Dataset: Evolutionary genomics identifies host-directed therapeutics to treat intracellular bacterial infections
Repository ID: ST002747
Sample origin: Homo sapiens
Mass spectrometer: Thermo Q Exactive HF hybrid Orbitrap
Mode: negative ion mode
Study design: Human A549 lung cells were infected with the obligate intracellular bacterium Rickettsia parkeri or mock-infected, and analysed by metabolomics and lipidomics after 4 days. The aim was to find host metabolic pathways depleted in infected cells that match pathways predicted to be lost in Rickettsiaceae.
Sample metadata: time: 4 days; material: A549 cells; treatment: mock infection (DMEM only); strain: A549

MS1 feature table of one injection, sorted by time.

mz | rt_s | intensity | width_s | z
337.206 | 210 | 2.0e5 | 3 | -
998.168 | 210 | 8.3e5 | 2 | -
301.795 | 210 | 4.7e5 | 4 | -
515.258 | 210 | 4.2e5 | 3 | -
310.203 | 210 | 3.9e5 | 3 | -
297.153 | 210 | 3.8e5 | 6 | -
425.276 | 210 | 2.9e5 | 3 | -
651.522 | 210 | 2.5e5 | 12 | -
242.176 | 210 | 2.4e5 | 4 | -
645.451 | 210 | 2.1e5 | 7 | -
441.338 | 211 | 1.3e6 | 3 | -
221.154 | 211 | 4.0e5 | 5 | -
369.337 | 211 | 3.2e5 | 9 | -
325.166 | 211 | 2.1e5 | 4 | -
774.276 | 211 | 2.0e5 | 3 | -
839.489 | 211 | 3.4e5 | 4 | -
383.317 | 211 | 2.9e5 | 6 | -
494.362 | 211 | 2.9e5 | 2 | -
903.562 | 212 | 1.0e6 | 4 | 1
518.362 | 212 | 3.7e5 | 3 | -
540.318 | 213 | 3.3e5 | 2 | -
476.342 | 213 | 2.1e5 | 3 | -
490.358 | 213 | 2.0e5 | 3 | -
762.510 | 214 | 2.6e5 | 3 | 1
935.553 | 214 | 1.9e5 | 2 | 1
802.526 | 214 | 3.2e5 | 7 | 1
473.286 | 214 | 2.9e5 | 4 | -
494.331 | 214 | 2.3e5 | 3 | 1
459.271 | 214 | 2.0e5 | 3 | -
789.473 | 215 | 1.4e6 | 3 | 1
641.556 | 215 | 4.8e5 | 4 | 1
405.268 | 215 | 3.5e5 | 3 | 1
790.562 | 215 | 3.3e5 | 9 | 1
469.354 | 215 | 2.0e5 | 4 | -
776.547 | 215 | 1.8e5 | 5 | 1
803.475 | 216 | 2.3e5 | 4 | 1
715.457 | 216 | 4.2e5 | 6 | -
347.296 | 216 | 2.6e5 | 3 | -
842.594 | 217 | 2.3e5 | 3 | 1
792.578 | 217 | 8.1e5 | 4 | 1
778.562 | 217 | 5.2e5 | 3 | 1
903.561 | 217 | 5.9e5 | 3 | -
847.476 | 217 | 2.1e5 | 2 | -
901.547 | 218 | 8.4e5 | 4 | 1
1326.755 | 218 | 3.5e5 | 3 | 1
815.489 | 218 | 1.2e6 | 3 | 1
606.325 | 219 | 1.9e5 | 28 | -
927.539 | 219 | 1.4e6 | 4 | 1
691.457 | 219 | 1.0e6 | 5 | 1
1029.510 | 219 | 6.0e5 | 3 | 1
757.280 | 219 | 5.9e5 | 2 | 1
694.285 | 219 | 5.7e5 | 2 | -
1012.183 | 219 | 5.5e5 | 2 | -
950.479 | 219 | 4.7e5 | 4 | 1
1015.494 | 219 | 2.9e5 | 3 | 1
923.462 | 219 | 2.2e5 | 4 | 1
630.372 | 219 | 2.2e5 | 7 | -
736.494 | 219 | 1.9e5 | 2 | -
608.394 | 220 | 8.2e5 | 4 | 1
738.510 | 220 | 7.9e5 | 3 | 1
933.492 | 220 | 6.0e5 | 3 | 1
774.278 | 220 | 5.5e5 | 4 | 1
301.788 | 220 | 3.3e5 | 4 | -
963.479 | 220 | 2.2e5 | 2 | -
867.461 | 220 | 1.8e5 | 2 | -
500.379 | 220 | 1.4e6 | 3 | 1
463.266 | 220 | 6.0e5 | 3 | 2
391.274 | 220 | 2.0e5 | 4 | -
681.567 | 220 | 1.8e5 | 7 | -
1123.676 | 220 | 5.8e5 | 4 | 1
437.291 | 220 | 3.0e5 | 3 | -
389.306 | 220 | 2.1e5 | 3 | -
277.182 | 220 | 1.8e5 | 2 | -
311.186 | 221 | 2.0e5 | 2 | -
493.359 | 221 | 1.8e5 | 6 | -
873.491 | 221 | 8.4e5 | 5 | -
297.280 | 221 | 4.8e5 | 5 | -
859.476 | 221 | 2.9e5 | 4 | -
393.285 | 221 | 1.8e5 | 4 | -
955.495 | 222 | 2.3e5 | 5 | -
552.184 | 222 | 8.1e5 | 2 | 1
301.793 | 222 | 4.5e5 | 3 | -
1352.769 | 222 | 4.1e5 | 3 | 1
445.260 | 222 | 2.0e5 | 17 | -
741.473 | 223 | 8.1e5 | 7 | 1
689.217 | 223 | 2.1e5 | 2 | -
903.562 | 224 | 1.2e6 | 3 | 1
874.495 | 224 | 4.3e5 | 5 | -
472.240 | 224 | 2.1e5 | 12 | -
849.448 | 224 | 1.9e5 | 4 | -
673.223 | 224 | 1.8e5 | 3 | -
806.557 | 224 | 4.3e5 | 3 | 1
301.788 | 224 | 2.9e5 | 1 | -
876.465 | 224 | 2.4e5 | 5 | 1
676.457 | 224 | 2.3e5 | 2 | 1
917.542 | 224 | 1.7e5 | 4 | -
1149.692 | 225 | 7.0e5 | 3 | 1
638.441 | 225 | 1.8e5 | 3 | -
690.473 | 225 | 2.0e5 | 4 | -
792.578 | 225 | 1.9e5 | 7 | 1
